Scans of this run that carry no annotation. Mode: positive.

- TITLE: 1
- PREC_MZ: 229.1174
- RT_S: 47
#mz	height
229.115	1.00
213.162	0.06
205.972	0.23
204.963	0.13
186.954	0.10
184.111	0.06
183.113	0.71
181.950	0.36
145.928	0.20
123.110	0.16
113.063	0.24
97.062	0.22
89.055	0.18
END

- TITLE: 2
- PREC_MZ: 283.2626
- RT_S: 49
#mz	height
283.267	1.00
281.168	0.16
265.139	0.16
257.251	0.17
247.236	0.25
243.225	0.24
237.217	0.35
234.982	0.20
225.215	0.14
223.095	0.14
219.203	0.16
182.156	0.17
179.001	0.14
141.107	0.14
110.070	0.14
101.059	0.14
97.066	0.14
95.083	0.15
END

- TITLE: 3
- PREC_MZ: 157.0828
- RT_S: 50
#mz	height
157.086	1.00
139.968	0.13
131.976	0.19
125.003	0.24
116.975	0.37
111.083	0.14
110.068	0.22
97.029	0.18
END

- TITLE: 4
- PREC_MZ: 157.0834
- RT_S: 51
#mz	height
157.084	1.00
106.992	0.09
96.049	0.11
END

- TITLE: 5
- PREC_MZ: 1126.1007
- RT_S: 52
#mz	height
1068.985	0.02
924.009	0.02
922.997	0.05
922.005	0.32
776.995	0.02
706.416	0.02
681.030	0.02
677.970	0.02
467.191	0.02
465.196	0.02
438.456	0.02
417.220	0.02
331.968	0.02
206.099	0.11
205.096	1.00
189.071	0.07
188.070	0.33
170.061	0.03
END

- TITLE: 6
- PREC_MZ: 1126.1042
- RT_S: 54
#mz	height
923.996	0.02
923.010	0.07
922.014	0.20
657.969	0.02
565.969	0.03
321.926	0.02
271.106	0.02
216.987	0.02
207.097	0.02
206.101	0.06
205.096	1.00
203.138	0.02
189.073	0.06
188.069	0.35
170.063	0.05
159.087	0.03
133.098	0.02
118.058	0.02
END

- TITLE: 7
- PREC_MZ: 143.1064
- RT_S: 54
#mz	height
143.105	1.00
125.092	0.30
125.060	0.23
116.973	0.10
113.965	0.13
107.088	0.18
97.099	0.18
83.087	0.19
END

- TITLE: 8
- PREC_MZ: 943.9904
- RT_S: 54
#mz	height
944.000	1.00
843.295	0.04
751.115	0.06
712.829	0.05
684.219	0.04
585.105	0.04
534.015	0.06
521.000	0.10
506.976	0.04
501.160	0.04
500.157	0.14
486.075	0.04
469.008	0.05
464.823	0.08
453.037	0.07
394.076	0.09
360.112	0.06
346.168	0.10
END

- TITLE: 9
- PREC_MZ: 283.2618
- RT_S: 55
#mz	height
283.264	1.00
266.251	0.24
261.240	0.21
261.032	0.17
248.138	0.22
243.229	0.60
237.217	0.29
225.224	0.43
223.090	0.23
219.211	0.40
213.179	0.34
188.071	0.24
177.159	0.20
171.130	0.17
170.039	0.22
167.142	0.21
120.080	0.22
107.084	0.17
END

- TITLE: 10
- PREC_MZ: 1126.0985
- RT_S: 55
#mz	height
943.992	0.04
923.003	0.10
922.009	0.32
545.955	0.03
515.542	0.03
371.118	0.02
303.014	0.03
207.103	0.02
207.081	0.02
206.098	0.12
205.096	1.00
204.100	0.03
203.129	0.02
189.076	0.07
188.070	0.42
159.089	0.02
147.061	0.02
132.076	0.03
END

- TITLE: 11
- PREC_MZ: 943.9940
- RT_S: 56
#mz	height
943.985	1.00
848.141	0.05
808.850	0.13
737.037	0.08
664.078	0.05
567.084	0.05
555.949	0.06
527.157	0.07
502.072	0.08
496.045	0.09
459.120	0.07
439.093	0.05
405.134	0.06
399.046	0.07
390.850	0.05
303.106	0.06
249.004	0.09
243.085	0.12
END

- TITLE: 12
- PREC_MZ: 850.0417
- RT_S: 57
#mz	height
850.047	0.46
810.010	0.07
809.004	0.30
808.000	1.00
675.968	0.21
564.003	0.07
563.964	0.10
548.230	0.07
542.002	0.07
449.969	0.06
439.990	0.09
337.936	0.13
319.934	0.09
299.718	0.07
257.940	0.07
237.932	0.06
230.035	0.06
214.932	0.07
END

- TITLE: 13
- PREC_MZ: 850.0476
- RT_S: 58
#mz	height
850.053	0.40
808.997	0.13
808.005	1.00
694.010	0.08
675.966	0.12
592.039	0.05
563.945	0.07
543.966	0.08
533.031	0.06
431.944	0.05
328.968	0.06
319.925	0.08
281.154	0.05
252.903	0.07
234.975	0.07
227.929	0.06
189.049	0.06
164.959	0.06
END

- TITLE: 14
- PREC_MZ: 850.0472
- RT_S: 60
#mz	height
850.045	0.28
808.990	0.19
808.003	1.00
675.996	0.05
583.962	0.05
563.996	0.04
541.968	0.04
501.147	0.04
465.099	0.04
451.962	0.06
431.972	0.07
398.253	0.07
358.933	0.05
349.985	0.04
322.983	0.04
293.027	0.04
248.926	0.05
227.933	0.05
END

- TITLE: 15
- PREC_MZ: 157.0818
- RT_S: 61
#mz	height
157.083	1.00
124.999	0.09
110.071	0.12
97.007	0.03
END

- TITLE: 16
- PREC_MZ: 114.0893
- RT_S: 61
#mz	height
114.090	1.00
83.058	0.08
END

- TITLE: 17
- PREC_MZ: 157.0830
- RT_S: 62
#mz	height
110.074	0.91
98.072	1.00
END

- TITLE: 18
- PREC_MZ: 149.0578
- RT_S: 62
#mz	height
149.060	1.00
131.995	0.17
130.062	0.04
120.057	0.23
107.082	0.14
105.030	0.17
END

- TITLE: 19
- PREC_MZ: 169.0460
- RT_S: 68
#mz	height
169.049	1.00
163.008	0.10
151.099	0.19
150.025	0.18
END

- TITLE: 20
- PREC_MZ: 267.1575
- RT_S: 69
#mz	height
267.155	1.00
251.239	0.31
250.973	0.16
249.138	0.13
237.218	0.21
227.012	0.22
206.103	0.19
206.049	0.05
183.098	0.15
180.110	0.16
145.104	0.26
139.075	0.28
123.121	0.13
97.099	0.22
95.084	0.27
95.048	0.17
END

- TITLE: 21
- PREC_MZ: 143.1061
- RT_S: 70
#mz	height
143.104	1.00
125.100	0.32
116.971	0.16
113.963	0.13
97.969	0.17
97.098	0.26
84.959	0.25
84.928	0.06
END

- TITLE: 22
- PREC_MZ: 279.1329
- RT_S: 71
#mz	height
279.130	1.00
263.116	0.09
243.024	0.07
233.051	0.14
217.135	0.11
191.083	0.10
185.046	0.11
178.089	0.10
119.045	0.13
116.957	0.05
116.067	0.09
111.081	0.11
95.084	0.14
END

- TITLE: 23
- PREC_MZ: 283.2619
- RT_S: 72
#mz	height
283.259	1.00
281.291	0.26
274.131	0.22
265.135	0.31
261.231	0.24
257.249	0.34
243.230	0.40
237.223	0.39
223.092	0.20
220.214	0.19
219.210	0.32
214.186	0.21
185.150	0.20
183.098	0.19
177.163	0.42
103.074	0.22
97.064	0.19
95.085	0.21
END

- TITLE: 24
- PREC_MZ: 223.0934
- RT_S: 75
#mz	height
223.096	1.00
207.092	0.18
205.208	0.17
201.977	0.18
189.074	0.23
182.986	0.17
177.058	0.22
167.088	0.43
152.993	0.09
111.077	0.18
95.977	0.17
END

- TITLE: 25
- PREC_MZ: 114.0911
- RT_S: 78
#mz	height
114.092	1.00
114.058	0.23
113.960	0.26
END

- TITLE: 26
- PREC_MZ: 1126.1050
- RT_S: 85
#mz	height
924.003	0.01
923.015	0.09
922.013	0.31
790.003	0.01
678.967	0.01
677.975	0.01
565.960	0.01
319.934	0.01
207.098	0.01
206.099	0.13
205.097	1.00
189.075	0.07
188.070	0.69
146.055	0.02
END

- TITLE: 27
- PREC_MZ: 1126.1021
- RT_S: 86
#mz	height
923.012	0.05
922.004	0.25
790.006	0.02
677.974	0.01
321.927	0.01
207.098	0.01
206.100	0.12
205.097	1.00
189.074	0.05
188.069	0.40
170.068	0.01
159.090	0.03
END

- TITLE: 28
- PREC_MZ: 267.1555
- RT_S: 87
#mz	height
267.157	1.00
265.140	0.11
245.016	0.07
229.126	0.12
227.198	0.09
219.055	0.06
209.199	0.09
209.089	0.16
207.062	0.11
205.101	0.08
185.149	0.10
161.133	0.09
152.050	0.08
149.135	0.13
107.082	0.08
101.061	0.14
97.096	0.08
END

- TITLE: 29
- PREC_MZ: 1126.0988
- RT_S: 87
#mz	height
925.457	0.01
924.063	0.01
923.044	0.03
922.010	0.22
678.994	0.01
534.990	0.01
478.568	0.01
250.920	0.01
244.082	0.01
207.099	0.02
206.100	0.12
205.097	1.00
189.072	0.03
188.070	0.50
160.074	0.01
159.089	0.02
146.061	0.01
142.087	0.02
END

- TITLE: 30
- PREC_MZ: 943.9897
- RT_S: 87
#mz	height
943.998	1.00
922.040	0.09
921.982	0.09
857.023	0.09
713.183	0.10
689.229	0.06
685.267	0.10
533.207	0.11
499.174	0.11
472.930	0.12
463.084	0.09
452.112	0.12
449.081	0.08
398.987	0.11
397.118	0.07
322.096	0.12
305.137	0.08
227.072	0.06
END

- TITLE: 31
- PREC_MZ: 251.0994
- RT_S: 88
#mz	height
251.096	1.00
249.150	0.13
235.152	0.14
210.034	0.11
197.133	0.14
123.113	0.16
END

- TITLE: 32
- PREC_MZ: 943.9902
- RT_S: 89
#mz	height
943.988	1.00
941.256	0.05
719.181	0.04
694.054	0.05
662.926	0.03
655.020	0.02
639.106	0.03
600.031	0.03
552.007	0.10
499.094	0.03
486.905	0.06
458.005	0.05
391.176	0.04
344.022	0.03
327.187	0.06
313.063	0.02
209.085	0.04
197.073	0.07
END

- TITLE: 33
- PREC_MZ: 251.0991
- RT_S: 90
#mz	height
233.157	0.59
222.111	0.99
183.095	0.54
159.096	0.23
143.109	0.44
121.040	1.00
79.050	0.52
END

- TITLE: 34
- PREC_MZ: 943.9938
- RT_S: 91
#mz	height
944.000	1.00
929.140	0.06
830.138	0.04
694.231	0.05
693.828	0.05
633.334	0.06
613.296	0.05
601.104	0.05
511.950	0.05
485.889	0.05
457.094	0.06
436.188	0.07
436.042	0.08
398.950	0.04
384.147	0.07
369.115	0.09
251.099	0.05
209.078	0.06
END

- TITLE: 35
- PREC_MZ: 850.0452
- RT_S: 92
#mz	height
850.041	0.38
808.989	0.38
808.010	1.00
675.980	0.31
607.130	0.10
543.963	0.17
483.022	0.15
471.959	0.14
455.976	0.09
451.956	0.13
445.105	0.09
368.128	0.10
359.941	0.10
340.832	0.11
328.966	0.09
313.034	0.10
299.929	0.11
248.909	0.24
END

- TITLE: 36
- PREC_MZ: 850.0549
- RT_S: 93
#mz	height
850.054	0.43
808.987	0.17
808.002	1.00
675.973	0.09
655.983	0.06
563.976	0.20
411.943	0.06
389.940	0.06
360.097	0.09
338.918	0.07
326.215	0.08
319.950	0.06
319.926	0.06
318.050	0.10
312.047	0.06
261.071	0.06
250.975	0.07
247.925	0.10
END

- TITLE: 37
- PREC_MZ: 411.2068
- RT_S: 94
#mz	height
409.277	0.08
370.233	0.08
339.115	0.08
259.135	0.07
253.042	0.09
251.158	0.12
251.091	0.11
246.130	0.08
245.047	0.14
243.067	0.10
237.150	0.07
235.016	0.08
224.091	0.08
219.204	0.09
217.075	0.07
184.103	0.25
183.101	1.00
182.089	0.09
END

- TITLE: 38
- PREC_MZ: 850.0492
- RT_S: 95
#mz	height
850.048	0.41
809.013	0.41
807.999	1.00
675.987	0.27
655.956	0.09
652.003	0.07
562.269	0.08
549.985	0.08
451.953	0.13
451.066	0.09
431.964	0.08
429.120	0.07
342.944	0.07
328.969	0.07
314.920	0.07
299.931	0.16
254.977	0.08
227.928	0.13
END

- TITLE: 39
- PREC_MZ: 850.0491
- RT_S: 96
#mz	height
850.037	0.40
809.003	0.39
808.007	1.00
675.976	0.24
655.990	0.11
566.395	0.09
563.988	0.08
563.963	0.10
543.970	0.17
523.961	0.17
393.015	0.11
390.006	0.08
353.114	0.09
299.927	0.15
298.941	0.07
256.960	0.11
228.926	0.07
136.070	0.08
END

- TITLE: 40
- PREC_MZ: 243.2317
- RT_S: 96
#mz	height
243.235	1.00
227.113	0.47
225.180	0.29
213.005	0.33
209.192	0.36
207.105	0.37
201.182	0.41
183.908	0.11
183.100	0.60
179.071	0.37
167.026	0.37
155.068	0.31
152.058	0.37
121.103	0.54
95.085	0.76
89.059	0.58
END

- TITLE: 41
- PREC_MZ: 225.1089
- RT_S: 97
#mz	height
225.107	1.00
209.154	0.06
208.176	0.06
207.988	0.07
207.138	0.06
200.969	0.05
190.125	0.04
183.108	0.07
182.974	0.05
167.147	0.06
167.066	0.06
161.130	0.06
159.962	0.05
133.099	0.05
123.119	0.04
109.095	0.07
END

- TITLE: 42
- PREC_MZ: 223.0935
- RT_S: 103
#mz	height
223.091	1.00
207.253	0.03
181.075	0.10
178.064	0.09
177.162	0.10
177.054	0.09
167.106	0.10
165.052	0.03
159.967	0.07
157.101	0.11
141.964	0.08
113.128	0.08
END

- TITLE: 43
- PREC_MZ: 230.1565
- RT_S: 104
#mz	height
212.103	0.25
211.102	0.16
194.087	0.33
191.177	0.12
168.076	0.31
167.068	0.60
149.059	0.23
123.106	0.27
116.071	1.00
99.047	0.30
89.056	0.30
END

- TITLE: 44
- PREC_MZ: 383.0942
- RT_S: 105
#mz	height
383.097	1.00
381.220	0.07
358.199	0.11
349.150	0.10
336.183	0.09
335.212	0.08
307.194	0.15
289.165	0.14
274.899	0.13
235.111	0.10
225.100	0.22
223.093	0.26
221.120	0.14
207.099	0.12
197.053	0.14
180.081	0.10
166.041	0.07
129.094	0.14
END

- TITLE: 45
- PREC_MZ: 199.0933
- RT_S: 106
#mz	height
199.096	1.00
182.084	0.13
181.085	0.43
166.991	0.19
155.070	0.26
140.055	0.15
113.060	0.20
END

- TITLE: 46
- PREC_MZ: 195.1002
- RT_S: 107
#mz	height
195.102	1.00
177.167	0.17
171.012	0.13
162.982	0.07
150.051	0.09
144.994	0.11
125.065	0.07
95.078	0.05
END

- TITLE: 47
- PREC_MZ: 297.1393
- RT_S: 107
#mz	height
297.139	1.00
295.125	0.46
281.138	0.17
279.137	0.54
265.220	0.22
265.094	0.16
257.248	0.67
237.117	0.27
234.997	0.17
221.227	0.17
194.066	0.25
173.074	0.19
167.082	0.18
149.059	0.18
136.075	0.19
125.093	0.22
111.078	0.16
97.104	0.25
END

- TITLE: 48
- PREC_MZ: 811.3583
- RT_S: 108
#mz	height
811.359	1.00
690.146	0.06
665.298	0.15
637.311	0.12
537.254	0.13
536.247	0.10
536.216	0.08
520.219	0.07
515.218	0.06
510.122	0.08
488.063	0.07
415.106	0.10
413.173	0.07
359.127	0.08
309.132	0.07
280.128	0.09
193.102	0.10
163.044	0.07
END

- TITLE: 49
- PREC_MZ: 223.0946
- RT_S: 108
#mz	height
223.097	1.00
189.093	0.17
183.091	0.11
159.945	0.16
151.071	0.18
99.992	0.22
END

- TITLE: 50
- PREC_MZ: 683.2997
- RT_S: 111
#mz	height
683.302	1.00
494.181	0.10
449.178	0.09
438.131	0.11
430.176	0.11
395.223	0.09
374.194	0.09
363.298	0.11
359.119	0.09
342.081	0.09
308.977	0.11
302.997	0.09
285.118	0.16
267.177	0.13
267.103	0.09
236.104	0.08
183.118	0.10
156.071	0.11
END

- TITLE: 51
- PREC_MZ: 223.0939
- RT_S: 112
#mz	height
223.091	1.00
207.136	0.05
205.084	0.10
201.112	0.04
187.096	0.11
176.138	0.06
149.022	0.07
END

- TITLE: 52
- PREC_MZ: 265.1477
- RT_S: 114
#mz	height
265.147	1.00
244.138	0.17
240.100	0.12
215.066	0.13
205.084	0.20
203.102	0.17
187.112	0.05
175.074	0.09
165.135	0.19
147.079	0.18
125.065	0.20
118.082	0.22
109.062	0.12
86.099	0.19
END

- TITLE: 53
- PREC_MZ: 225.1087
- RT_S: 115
#mz	height
225.108	1.00
207.100	0.12
203.994	0.03
193.069	0.08
185.045	0.07
163.146	0.09
120.080	0.08
END

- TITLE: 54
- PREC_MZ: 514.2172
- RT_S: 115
#mz	height
497.200	0.20
492.179	0.23
415.259	0.21
337.093	0.26
327.155	0.25
313.135	0.28
299.140	0.20
298.157	0.23
268.111	0.31
264.141	0.21
236.094	0.24
235.089	0.88
211.106	0.42
187.061	0.21
183.112	1.00
148.059	0.52
131.092	0.23
110.074	0.22
END

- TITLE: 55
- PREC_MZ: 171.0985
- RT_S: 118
#mz	height
171.101	1.00
153.099	0.06
111.079	0.12
END

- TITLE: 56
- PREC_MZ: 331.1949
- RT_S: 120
#mz	height
329.211	0.16
313.098	0.15
303.133	0.17
303.082	0.20
298.135	0.16
247.162	0.16
224.101	0.19
177.086	0.16
168.148	0.12
165.093	0.17
158.117	0.17
157.110	0.18
153.043	0.18
151.037	0.17
149.058	1.00
137.059	0.39
118.074	0.16
116.037	0.26
END

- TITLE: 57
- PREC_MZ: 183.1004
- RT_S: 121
#mz	height
183.099	1.00
170.058	0.03
166.092	0.04
165.087	0.25
160.968	0.04
159.996	0.06
159.966	0.19
155.108	0.09
153.050	0.04
141.962	0.12
131.976	0.06
125.065	0.05
123.084	0.05
115.980	0.05
114.967	0.07
109.102	0.05
100.064	0.05
97.960	0.05
END

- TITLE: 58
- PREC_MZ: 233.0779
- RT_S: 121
#mz	height
233.075	1.00
215.199	0.15
215.074	0.18
214.109	0.10
214.091	0.13
189.092	0.13
173.079	0.15
163.146	0.12
143.072	0.16
129.087	0.15
97.989	0.18
END

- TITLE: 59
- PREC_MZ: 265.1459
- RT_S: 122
#mz	height
249.107	0.32
248.122	0.39
247.131	0.91
245.113	0.53
231.016	0.45
229.120	0.46
223.096	0.29
217.122	0.32
215.051	0.22
201.120	1.00
197.093	0.42
189.120	0.27
175.070	0.33
171.112	0.68
169.134	0.42
166.086	0.50
120.078	0.62
118.008	0.35
END

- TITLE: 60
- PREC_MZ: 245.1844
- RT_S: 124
#mz	height
245.182	1.00
211.135	0.31
209.117	0.16
209.092	0.09
200.140	0.37
188.101	0.20
187.093	0.28
185.068	0.26
167.045	0.26
145.078	0.26
132.130	0.10
132.108	0.18
132.039	0.37
131.089	0.36
129.054	0.50
87.095	0.25
86.019	0.10
76.040	0.32
END

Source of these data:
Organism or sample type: Homo sapiens
Mass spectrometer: maXis
Preparation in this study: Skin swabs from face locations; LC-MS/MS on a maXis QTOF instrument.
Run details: material: facial skin swab; time: day 1, 8 hours after first use; treatment: Colgate facial cleanser
Data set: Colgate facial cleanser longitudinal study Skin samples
